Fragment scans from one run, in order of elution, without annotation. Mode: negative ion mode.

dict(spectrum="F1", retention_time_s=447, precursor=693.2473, ions=[(89.0244, 100), (113.0235, 100), (415.1586, 100), (603.1795, 100), (612.1934, 100), (675.2769, 100), (101.0085, 86), (124.0003, 86), (141.0125, 86), (146.0412, 86), (154.0571, 86), (161.0417, 86), (179.0548, 86), (194.9104, 86), (221.0577, 86), (227.0569, 86), (252.9661, 86), (256.9873, 86)])

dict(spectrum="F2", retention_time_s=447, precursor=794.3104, ions=[(758.1922, 100), (61.9897, 50), (281.0824, 50), (346.0536, 50), (487.1602, 50), (693.2153, 50), (41.9995, 43), (114.0207, 43), (139.0568, 43), (154.0448, 43), (179.0529, 43), (223.0198, 43), (226.0817, 43), (279.2430, 43), (297.1599, 43), (301.1339, 43), (323.1783, 43), (325.1873, 43)])

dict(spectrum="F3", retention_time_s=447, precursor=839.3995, ions=[(795.3230, 100), (675.2733, 55), (618.2480, 41), (272.1219, 28), (410.1685, 28), (592.2267, 28), (794.2731, 28), (454.1774, 14), (574.2131, 14), (631.2689, 14), (657.0475, 14), (759.7524, 14), (798.5324, 14), (821.2236, 14), (821.3282, 14), (836.6672, 14), (228.0872, 12), (229.0730, 12)])

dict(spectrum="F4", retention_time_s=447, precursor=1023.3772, ions=[(839.3562, 100), (592.2165, 37), (675.2586, 37), (369.0603, 19), (795.3467, 19), (927.1522, 19), (943.3499, 19), (963.2305, 19), (1005.2972, 19), (227.0928, 16), (257.1405, 16), (300.0813, 16), (355.0838, 16), (385.3700, 16), (476.0610, 16), (481.1182, 16), (522.2298, 16), (550.2429, 16)])

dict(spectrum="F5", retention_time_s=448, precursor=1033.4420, ions=[(1023.3069, 100), (830.3218, 50), (1003.8541, 50), (1023.4373, 50), (154.0518, 43), (172.9992, 43), (193.0412, 43), (207.0741, 43), (264.1418, 43), (364.1149, 43), (370.1923, 43), (454.0876, 43), (474.0486, 43), (481.0350, 43), (536.2897, 43), (670.2468, 43), (702.8836, 43), (711.1154, 43)])

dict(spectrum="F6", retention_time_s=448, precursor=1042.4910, ions=[(1033.3970, 100), (982.2391, 50), (982.3933, 50), (45.9955, 43), (87.9483, 43), (124.0034, 43), (142.0155, 43), (205.1775, 43), (215.0606, 43), (235.0348, 43), (343.0304, 43), (350.0571, 43), (356.0298, 43), (391.0461, 43), (400.0934, 43), (476.0518, 43), (493.4395, 43), (503.1295, 43)])

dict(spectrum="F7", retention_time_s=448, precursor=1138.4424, ions=[(1042.4336, 100), (1077.0588, 100), (1120.3633, 100), (174.0636, 86), (457.1442, 86), (463.1521, 86), (645.1819, 86), (651.2250, 86), (652.6854, 86), (722.3153, 86), (815.1418, 86), (897.3863, 86), (902.2467, 86), (920.7234, 86), (924.6464, 86), (928.6590, 86), (948.0864, 86), (979.1542, 86)])

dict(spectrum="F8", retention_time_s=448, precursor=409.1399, ions=[(59.0146, 100), (122.9727, 50), (409.1360, 50), (68.9950, 43), (83.0487, 43), (111.0244, 43), (112.9816, 43), (115.0027, 43), (127.0721, 43), (154.0605, 43), (164.0463, 43), (165.0323, 43), (188.0540, 43), (210.0269, 43), (243.0234, 43), (260.0716, 43), (275.1113, 43), (279.0106, 43)])

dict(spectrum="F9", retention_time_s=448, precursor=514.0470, ions=[(61.9875, 100)])

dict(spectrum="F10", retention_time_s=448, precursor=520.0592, ions=[(193.0315, 100), (61.9919, 75), (260.0240, 75), (304.0085, 75), (133.0156, 50), (337.9997, 50), (457.3095, 50), (89.0244, 25), (187.0378, 25), (230.0141, 25), (242.0124, 25), (277.0470, 25), (285.9901, 25), (325.9861, 25), (371.9763, 25), (424.0274, 25), (452.3285, 25), (484.2458, 25)])

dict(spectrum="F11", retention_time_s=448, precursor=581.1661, ions=[(304.0551, 100), (306.0677, 80), (519.1514, 60), (272.0825, 40), (87.0072, 20), (194.0344, 20), (274.0424, 20), (276.0654, 20), (338.0436, 20), (416.9444, 20), (485.0594, 20), (541.0908, 20), (572.1238, 20), (386.9745, 17), (401.0243, 17), (403.9706, 17), (405.1040, 17), (424.0159, 17)])

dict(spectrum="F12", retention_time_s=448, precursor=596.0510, ions=[(123.9971, 100), (306.0751, 100), (325.1898, 100), (351.9738, 100), (393.1471, 100), (395.9692, 100), (415.9664, 100), (422.1111, 100), (475.9200, 100), (498.0422, 100), (536.0034, 100), (79.9596, 86), (87.0151, 86), (110.0390, 86), (111.0096, 86), (125.0352, 86), (131.0328, 86), (231.9662, 86)])

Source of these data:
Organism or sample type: Haliotis discus hannai
MS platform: ABI Sciex 5600 TripleTOF
Acclimation: 30 °C for 62 days
Method: negative ion mode, HILIC
Material: hepatopancreas
Treatment: 31 °C acute heat for 3 hours
Sample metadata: heat exposure: group H exposure to 31°C for 3hours; chromatography: HILIC; Acquity UPLC BEH Amide (100 x 2.1mm, 1.7µm)
Dataset: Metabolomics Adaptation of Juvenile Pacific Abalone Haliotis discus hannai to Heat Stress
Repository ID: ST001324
